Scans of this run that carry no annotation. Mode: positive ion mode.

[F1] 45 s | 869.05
584.321 15
741.534 11
756.545 60
757.567 29
783.663 39
784.539 26
794.545 15
799.570 81
800.510 73
801.492 29
808.453 46
809.468 86
810.547 100
811.647 30

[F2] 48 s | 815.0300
463.283 3
464.314 4
528.291 6
529.288 9
530.341 3
630.513 4
631.556 10
673.570 5
697.392 3
754.435 45
755.475 100
756.509 47
770.503 12
771.467 19

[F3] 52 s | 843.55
540.305 7
560.328 30
659.433 9
660.642 5
757.515 8
768.460 8
774.475 13
782.714 47
783.576 100
784.577 76
785.494 34
799.517 8
800.766 5
801.513 11

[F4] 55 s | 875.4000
554.231 18
576.383 52
588.329 14
589.339 22
590.325 60
618.403 18
690.412 14
786.404 15
787.477 49
814.538 100
815.529 54
816.436 17
817.534 15
831.352 63

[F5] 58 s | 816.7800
560.356 3
632.527 7
633.500 5
674.862 2
741.494 3
742.625 2
755.817 21
756.589 100
757.528 73
758.510 12
772.507 6
773.558 8
774.617 2

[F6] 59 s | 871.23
586.295 8
588.290 11
687.500 10
757.537 20
758.634 7
785.593 21
796.589 17
797.586 7
802.488 8
809.573 13
810.547 52
811.500 100
812.526 70
813.591 14

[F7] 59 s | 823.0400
538.311 13
539.343 7
638.486 7
639.467 11
735.548 5
754.112 6
754.742 18
761.965 31
762.694 83
763.518 100
764.477 22
778.524 6
779.527 15
780.576 7

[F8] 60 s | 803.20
506.509 21
520.276 44
522.298 93
524.230 26
546.449 47
741.892 42
742.592 100
743.562 32
744.488 37
745.621 18
758.545 53
759.461 86
760.565 29
761.635 62

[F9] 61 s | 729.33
523.476 5
545.457 19
546.572 11
669.470 100
670.448 46
671.444 3

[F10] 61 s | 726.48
542.497 6
543.484 8
544.562 2
601.537 18
602.549 10
603.455 7
666.504 64
667.543 100
668.514 13
683.539 3

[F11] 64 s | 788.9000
441.339 5
504.297 8
506.447 9
605.471 12
606.415 8
648.666 6
663.568 8
665.631 14
728.408 29
729.446 100
730.483 63
745.498 19
746.515 14
770.587 5

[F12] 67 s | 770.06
585.564 3
586.795 4
587.644 16
644.589 2
646.554 2
709.536 35
710.731 30
711.455 100
725.429 6
726.454 2
727.511 4

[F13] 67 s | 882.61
756.496 31
770.537 30
794.532 22
795.665 19
798.418 83
807.674 33
808.575 63
809.529 38
813.512 31
814.510 38
822.643 70
823.647 100
824.511 99
825.551 45

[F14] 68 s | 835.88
487.364 6
506.466 4
552.323 10
553.336 2
650.890 4
651.632 17
693.631 2
747.477 16
774.718 17
775.498 100
776.530 9
791.435 20
792.416 5
816.580 3

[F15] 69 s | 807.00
522.345 35
523.343 10
524.310 9
622.572 20
623.544 29
665.546 7
681.502 6
682.652 5
745.658 15
746.551 98
747.484 100
762.643 8
763.519 36
764.492 5

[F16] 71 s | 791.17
441.294 20
443.396 7
505.666 6
506.398 46
507.409 12
508.334 16
648.554 9
649.638 38
665.578 9
666.604 7
730.549 42
731.562 21
746.422 35
747.485 100

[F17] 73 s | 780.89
496.454 2
523.339 3
524.263 4
575.595 2
597.512 30
598.551 13
657.605 4
721.422 100
722.452 35
737.622 2

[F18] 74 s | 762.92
415.269 17
441.425 28
478.343 11
480.437 19
506.463 48
507.452 13
621.543 19
639.608 11
702.403 32
703.361 28
704.455 10
719.495 100
720.521 39
744.404 12

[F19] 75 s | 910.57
626.554 15
649.651 17
756.590 22
762.498 37
782.592 41
798.565 14
822.823 38
823.517 97
833.593 23
835.487 48
849.567 100
850.536 58
851.565 58
852.584 16

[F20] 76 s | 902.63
621.585 13
754.491 15
755.565 18
756.528 74
814.834 32
815.563 100
816.496 56
826.593 24
827.880 25
828.648 70
834.492 25
842.670 44
843.510 68
844.515 84

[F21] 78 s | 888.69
604.341 30
725.577 20
741.558 16
800.663 21
801.549 100
802.539 42
812.821 31
813.739 34
814.557 63
820.533 16
827.784 25
828.659 80
829.528 98
830.515 53

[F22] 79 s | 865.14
517.400 20
538.448 13
582.411 24
584.361 60
682.750 21
779.522 19
797.568 17
804.636 19
805.559 100
806.550 91
807.527 41
821.658 18
822.541 15
823.646 50

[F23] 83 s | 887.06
703.576 10
773.472 20
799.549 10
801.507 32
809.708 10
810.606 22
811.609 39
812.573 35
813.560 14
825.693 16
826.570 36
827.599 100
828.558 75
829.501 34

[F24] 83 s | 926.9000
756.592 55
757.573 18
762.654 23
772.595 19
778.537 91
798.554 27
813.487 20
837.926 31
838.609 100
839.467 67
851.478 23
852.575 33
866.359 39
867.518 36

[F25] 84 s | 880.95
596.438 17
598.440 12
696.682 9
782.649 20
791.672 9
792.498 51
793.495 100
805.573 49
811.518 44
819.682 16
820.494 98
821.427 82
836.874 6
837.609 9

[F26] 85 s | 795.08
496.355 12
509.354 6
510.277 7
512.261 13
538.277 69
539.282 9
669.683 9
671.646 6
734.430 14
735.419 63
736.532 19
750.667 39
751.560 100
752.573 27

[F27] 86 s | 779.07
457.100 11
494.395 9
496.295 47
497.323 7
522.279 100
523.261 11
595.600 7
653.717 26
654.675 14
718.414 20
719.508 35
720.550 7
734.682 45
735.510 63

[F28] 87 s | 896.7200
712.620 8
782.500 7
783.566 76
784.601 16
798.467 11
808.695 36
809.533 100
810.547 7
821.667 11
827.566 18
835.581 23
836.523 41
837.578 67
838.709 12

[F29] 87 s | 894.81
781.615 13
782.590 100
783.553 8
806.837 7
807.485 43
808.484 20
810.616 7
820.669 17
825.663 21
826.528 28
833.561 23
834.511 36
835.573 70
836.565 51

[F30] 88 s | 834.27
649.518 21
650.540 14
651.527 9
747.665 6
772.613 4
773.527 100
774.534 59
775.540 25
789.428 3
791.541 3

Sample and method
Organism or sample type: Mus musculus
Mass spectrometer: LTQ FT
Preparation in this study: Tissue sections analysed by nanospray desorption electrospray ionization (nanoDESI) on LTQ FT with data-dependent acquisition; various spray solvents (methanol, acetonitrile, acetone, ethyl acetate) and m/z ranges.
Sample: material: trunk tissue section; time: embryonic day 12.5
Data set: mouse embryo tissue section nanoDESI data dependent collection
Accession: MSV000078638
